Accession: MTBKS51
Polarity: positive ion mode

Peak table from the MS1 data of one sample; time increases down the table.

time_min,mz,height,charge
17.11,354.283,7.4e1,-
17.11,402.286,6.1e1,-
17.11,760.576,5.9e1,-
17.11,470.359,5.7e1,-
17.11,921.715,5.6e1,-
17.11,793.564,5.4e1,-
17.11,832.643,4.8e1,-
17.11,475.386,1.4e2,-
17.11,435.359,1.2e2,-
17.11,530.449,1.1e2,-
17.11,502.401,1.1e2,-
17.11,497.468,8.4e1,-
17.11,456.433,6.1e1,-
17.11,472.360,5.9e1,-
17.11,679.450,5.7e1,-
17.11,291.249,5.6e1,-
17.11,404.306,5.0e1,-
17.12,551.517,1.4e2,-
17.12,581.574,9.8e1,-
17.12,832.233,5.2e1,-
17.12,427.393,4.9e1,-
17.13,473.368,1.5e2,-
17.13,453.400,1.2e2,-
17.13,411.349,1.0e2,-
17.13,658.620,7.8e1,-
17.13,446.332,7.7e1,-
17.13,368.301,6.1e1,-
17.14,415.297,1.4e2,-
17.14,403.298,1.3e2,-
17.14,466.402,1.2e2,-
17.14,657.546,1.2e2,-
17.14,457.345,1.0e2,-
17.14,394.331,9.9e1,-
17.14,377.296,8.6e1,-
17.14,369.310,8.1e1,-
17.14,714.575,7.1e1,-
17.15,613.510,1.4e2,-
17.15,518.444,1.4e2,-
17.15,501.402,1.3e2,-
17.15,650.638,1.1e2,-
17.15,540.428,1.1e2,-
17.15,462.384,9.8e1,-
17.15,676.653,9.6e1,-
17.15,394.324,9.5e1,-
17.15,747.570,8.0e1,-
17.15,667.558,7.3e1,-
17.15,788.616,7.2e1,-
17.15,313.234,6.6e1,-
17.15,349.285,6.2e1,-
17.15,434.354,5.9e1,-
17.15,444.338,5.5e1,-
17.15,570.597,4.9e1,-
17.15,358.265,3.8e1,-
17.16,481.425,1.4e2,-
17.16,437.370,1.3e2,-
17.16,577.536,1.2e2,-
17.16,621.597,1.1e2,-
17.16,460.356,8.0e1,-
17.16,427.296,7.6e1,-
17.16,409.348,7.3e1,-
17.16,382.319,5.7e1,-
17.17,429.311,1.4e2,-
17.17,585.474,1.4e2,-
17.17,273.164,1.2e2,-
17.17,627.524,1.2e2,-
17.17,728.621,9.3e1,-
17.17,702.667,6.5e1,-
17.17,389.284,5.8e1,-
17.17,355.289,5.8e1,-
17.17,921.727,5.4e1,-
17.17,772.608,5.2e1,-
17.17,802.607,5.1e1,-
17.17,616.560,1.4e2,-
17.17,530.430,1.2e2,-
17.17,526.526,1.2e2,1
17.17,660.623,1.2e2,-
17.17,541.446,1.2e2,-
17.17,408.351,9.1e1,-
17.17,422.361,7.5e1,-
17.17,713.594,6.9e1,-
17.17,688.661,6.7e1,-
17.17,458.354,5.8e1,-
17.17,584.603,5.4e1,-
17.18,587.480,1.4e2,-
17.18,544.458,1.3e2,-
17.18,635.611,1.0e2,-
17.18,474.372,7.8e1,-
17.18,756.610,6.6e1,-
17.18,497.377,6.4e1,-
17.18,791.587,6.4e1,-
17.18,707.491,6.0e1,-
17.18,434.364,5.8e1,-
17.18,689.673,3.8e1,-
17.19,452.393,1.4e2,-
17.19,532.467,1.4e2,-
17.19,569.458,1.3e2,-
17.19,669.558,1.1e2,-
17.19,570.585,6.2e1,-
17.19,749.565,6.0e1,-
17.19,709.595,5.7e1,-
17.19,359.236,4.9e1,-
17.19,404.307,4.9e1,-
17.20,499.397,1.4e2,-
17.20,630.484,9.6e1,-
17.20,593.470,8.2e1,-
17.20,697.589,8.1e1,-
17.20,740.632,7.9e1,-
17.20,788.605,6.5e1,-
17.20,528.544,4.4e1,-
17.21,684.580,1.4e2,-
17.21,643.532,1.2e2,-
17.21,366.312,1.2e2,-
17.21,423.352,1.0e2,-
17.21,476.399,9.9e1,-
17.21,725.603,9.2e1,-
17.21,744.588,8.3e1,-
17.21,688.520,7.5e1,-
17.21,413.271,6.5e1,-
17.21,611.185,5.6e1,-
17.21,920.713,5.5e1,-
17.21,322.290,4.9e1,-
17.22,602.543,1.5e2,-
17.22,471.361,9.9e1,-
17.22,726.622,8.9e1,-
17.22,367.302,8.3e1,-
17.22,533.354,7.1e1,-
17.22,704.681,6.7e1,-
17.22,472.368,5.9e1,-
17.22,625.631,5.0e1,-
17.22,653.659,4.3e1,-
17.22,489.406,1.4e2,-
17.22,526.518,1.4e2,-
17.22,381.315,1.4e2,-
17.22,558.470,1.4e2,-
17.22,629.516,1.3e2,-
17.22,554.546,1.3e2,-
17.22,450.384,1.1e2,-
17.22,478.419,1.1e2,-
17.22,596.494,1.0e2,-
17.22,486.390,7.4e1,-
17.22,470.448,6.1e1,-
17.22,427.386,5.8e1,-
17.22,215.124,5.2e1,-
17.23,537.494,1.5e2,-
17.23,532.462,1.4e2,-
17.23,541.435,1.3e2,-
17.23,568.464,1.1e2,-
17.23,511.488,1.1e2,-
17.23,488.394,1.0e2,-
17.23,581.468,8.7e1,-
17.23,448.365,7.6e1,-
17.23,736.622,6.7e1,-
17.23,547.374,6.3e1,-
17.23,745.580,6.0e1,-
17.23,716.696,5.0e1,-
17.24,673.566,1.1e2,-
17.24,553.532,9.6e1,-
17.24,554.438,8.9e1,-
17.24,653.521,7.2e1,-
17.25,527.419,1.5e2,-
17.25,540.536,1.4e2,-
17.25,591.544,1.3e2,-
17.25,335.274,1.3e2,-
17.25,699.592,1.3e2,-
17.25,728.608,1.1e2,-
17.25,394.325,1.0e2,-
17.25,695.570,7.2e1,-
17.25,754.648,6.0e1,-
17.25,513.511,5.2e1,-
17.25,430.310,5.0e1,-
17.25,523.849,3.6e1,-
17.26,631.539,1.4e2,-
17.26,559.466,1.4e2,-
17.26,423.344,1.3e2,-
17.26,640.551,1.2e2,-
17.26,678.659,9.9e1,-
17.26,420.329,9.6e1,-
17.26,368.304,6.1e1,-
17.26,611.175,5.3e1,-
17.27,492.430,1.4e2,-
17.27,379.304,1.3e2,-
17.27,721.552,8.2e1,-
17.27,747.580,7.3e1,-
17.27,556.576,4.1e1,-
17.28,518.449,1.3e2,-
17.28,539.513,1.2e2,-
17.28,639.525,9.5e1,-
17.28,436.371,8.2e1,-
17.28,692.689,8.0e1,-
17.28,648.627,1.3e2,-
17.28,439.386,1.1e2,-
17.28,380.320,9.7e1,-
17.28,686.543,7.5e1,-
17.29,424.360,1.5e2,-
17.29,452.398,1.4e2,-
17.29,616.564,1.3e2,-
17.29,515.412,1.3e2,-
17.29,518.439,1.3e2,-
17.29,671.566,1.1e2,-
17.29,367.310,7.3e1,-
17.29,486.383,7.0e1,-
17.29,514.409,6.5e1,-
17.29,413.279,6.4e1,-
17.29,430.319,5.2e1,-
17.29,753.616,4.5e1,-
17.30,587.485,1.4e2,-
17.30,702.538,1.3e2,-
17.30,563.513,1.3e2,-
17.30,702.673,6.8e1,-
17.30,583.590,6.6e1,-
17.30,723.600,6.2e1,-
17.30,336.295,6.0e1,-
17.31,381.316,1.1e2,-
17.31,490.417,9.5e1,-
17.31,745.589,6.1e1,-
17.32,565.533,1.5e2,-
17.32,449.375,1.3e2,-
17.32,466.412,1.2e2,-
17.32,480.431,1.1e2,-
17.32,516.431,9.6e1,-
17.32,754.634,5.6e1,-
17.33,494.450,1.4e2,-
17.33,627.514,9.4e1,-
17.33,683.551,8.6e1,-
17.33,597.603,5.6e1,-
17.33,657.540,1.1e2,-
17.33,460.359,7.1e1,-
17.33,399.298,6.9e1,-
17.33,717.536,6.2e1,-
17.33,412.368,4.2e1,-
17.34,583.480,1.5e2,-
17.34,591.540,1.4e2,-
17.34,642.547,1.3e2,-
17.34,408.344,1.1e2,-
17.34,681.514,8.2e1,-
17.34,652.657,7.8e1,-
17.34,721.567,5.9e1,-
17.35,613.497,1.3e2,-
17.35,466.419,1.1e2,-
17.35,697.579,8.7e1,-
17.35,736.551,8.0e1,-
17.35,663.639,6.2e1,-
17.36,559.473,1.4e2,-
17.36,695.508,1.4e2,-
17.36,647.581,1.1e2,-
17.36,596.495,1.0e2,-
17.36,731.500,9.3e1,-
17.36,728.613,9.2e1,-
17.36,397.335,8.8e1,-
17.36,431.322,8.8e1,-
17.36,313.232,7.1e1,-
17.36,727.613,7.1e1,-
17.36,460.367,6.7e1,-
17.36,685.434,6.7e1,-
17.36,432.336,5.3e1,-
17.36,542.553,3.8e1,-
17.37,551.515,1.5e2,-
17.37,481.431,1.2e2,-
17.37,553.441,9.4e1,-
17.37,553.539,9.3e1,-
17.37,486.392,7.7e1,-
17.37,692.684,6.5e1,-
17.37,458.361,4.9e1,-
17.38,670.571,1.4e2,-
17.38,499.389,1.3e2,-
17.38,712.602,1.1e2,-
17.38,488.396,1.1e2,-
17.38,425.370,9.6e1,-
17.38,747.538,9.5e1,-
17.38,669.555,9.0e1,-
17.38,474.380,7.8e1,-
17.38,711.615,7.2e1,-
17.38,707.494,6.7e1,-
17.38,677.671,5.5e1,-
17.38,327.246,4.3e1,-
17.38,527.530,4.1e1,-
17.39,480.423,1.4e2,-
17.39,583.474,1.3e2,-
17.39,643.542,1.1e2,-
17.39,435.357,8.6e1,-
17.39,570.588,5.1e1,-
17.39,494.443,1.5e2,-
17.39,629.530,1.2e2,-
17.39,544.454,1.1e2,-
17.39,464.403,1.1e2,-
17.39,338.333,8.2e1,-
17.40,515.417,1.3e2,-
17.40,616.464,1.1e2,-
17.40,439.384,1.0e2,-
17.40,453.404,1.0e2,-
17.40,497.471,7.7e1,-
17.40,702.665,6.3e1,-
17.40,426.392,5.8e1,-
17.40,569.578,5.6e1,-
17.40,358.256,3.5e1,-
17.41,554.555,1.2e2,-
17.41,581.477,1.1e2,-
17.41,403.296,1.0e2,-
17.41,949.736,6.5e1,-
17.41,706.707,4.7e1,-
17.41,718.711,4.2e1,-
17.41,556.576,3.7e1,-
17.42,546.480,1.5e2,-
17.42,670.577,1.4e2,-
17.42,559.479,1.4e2,-
17.42,616.563,1.3e2,-
17.42,530.434,1.2e2,-
17.42,598.497,1.2e2,-
17.42,701.587,1.1e2,-
17.42,431.329,9.8e1,-
17.42,909.655,8.0e1,-
17.42,756.641,6.4e1,-
17.42,949.725,5.9e1,-
17.42,404.307,4.1e1,-
17.42,875.679,3.8e1,-
17.43,904.686,1.4e2,1
17.43,627.523,1.3e2,-
17.43,581.566,1.1e2,-
17.43,380.321,1.0e2,-
17.43,439.380,9.7e1,-
17.43,486.385,7.7e1,-
17.43,446.339,7.3e1,-
17.43,427.380,5.2e1,-
17.43,758.584,5.2e1,-
17.43,389.279,4.2e1,-
17.44,455.384,1.5e2,-
17.44,537.499,1.5e2,-
17.44,587.492,1.4e2,-
17.44,616.572,1.3e2,-
17.44,695.542,1.1e2,-
17.44,476.403,9.7e1,-
17.44,865.630,9.6e1,-
17.44,514.411,7.0e1,-
17.44,367.303,6.8e1,-
17.44,427.300,6.0e1,-
17.44,822.602,5.7e1,-
17.44,384.328,4.9e1,-
17.44,416.306,4.8e1,-
17.44,480.430,1.3e2,-
17.44,540.534,1.3e2,-
17.44,703.556,1.3e2,-
17.44,568.570,1.2e2,-
17.44,437.368,1.1e2,-
17.44,490.414,1.1e2,-
17.44,659.512,9.1e1,-
17.45,473.368,1.5e2,-
17.45,631.545,1.4e2,-
17.45,603.528,1.4e2,-
17.45,549.498,1.3e2,-
17.45,467.421,1.2e2,-
17.45,595.583,1.0e2,-
17.45,553.539,1.0e2,-
17.45,671.566,1.0e2,-
17.45,489.337,8.6e1,-
17.45,497.382,7.3e1,-
17.45,637.628,7.2e1,-
17.45,377.300,5.8e1,-
17.46,383.326,1.1e2,-
17.46,450.389,9.2e1,-
17.46,313.236,7.0e1,-
17.46,649.633,7.0e1,-
17.46,406.318,6.5e1,-
17.46,470.457,5.5e1,-
17.46,354.286,5.5e1,-
17.46,432.330,5.2e1,-
17.47,478.418,1.2e2,-
17.47,638.544,1.0e2,-
17.47,575.517,1.0e2,-
17.47,746.570,1.0e2,-
17.47,639.540,9.5e1,-
17.47,597.603,7.2e1,-
17.47,688.667,7.0e1,-
17.47,727.619,7.0e1,-
17.47,717.553,6.4e1,-
17.47,830.657,5.5e1,-
17.47,834.636,5.2e1,-
17.48,540.433,1.0e2,-
17.48,483.454,8.4e1,-
17.48,500.505,3.9e1,-
17.49,499.397,1.4e2,-
17.49,648.630,1.3e2,-
17.49,777.562,1.3e2,-
17.49,415.299,1.3e2,-
17.49,662.642,1.1e2,-
17.49,512.501,9.8e1,-
17.49,688.655,8.1e1,-
17.49,786.625,6.9e1,-
17.49,704.529,6.6e1,-
17.49,704.683,6.2e1,-
17.49,418.316,6.0e1,-
17.50,759.218,1.5e2,-
17.50,417.306,1.4e2,-
17.50,577.527,1.3e2,-
17.50,525.498,1.2e2,-
17.50,457.340,7.8e1,-
17.50,349.284,5.3e1,-
17.50,675.514,5.2e1,-
17.50,762.210,5.0e1,-
17.50,658.511,1.4e2,-
17.50,518.437,1.3e2,-
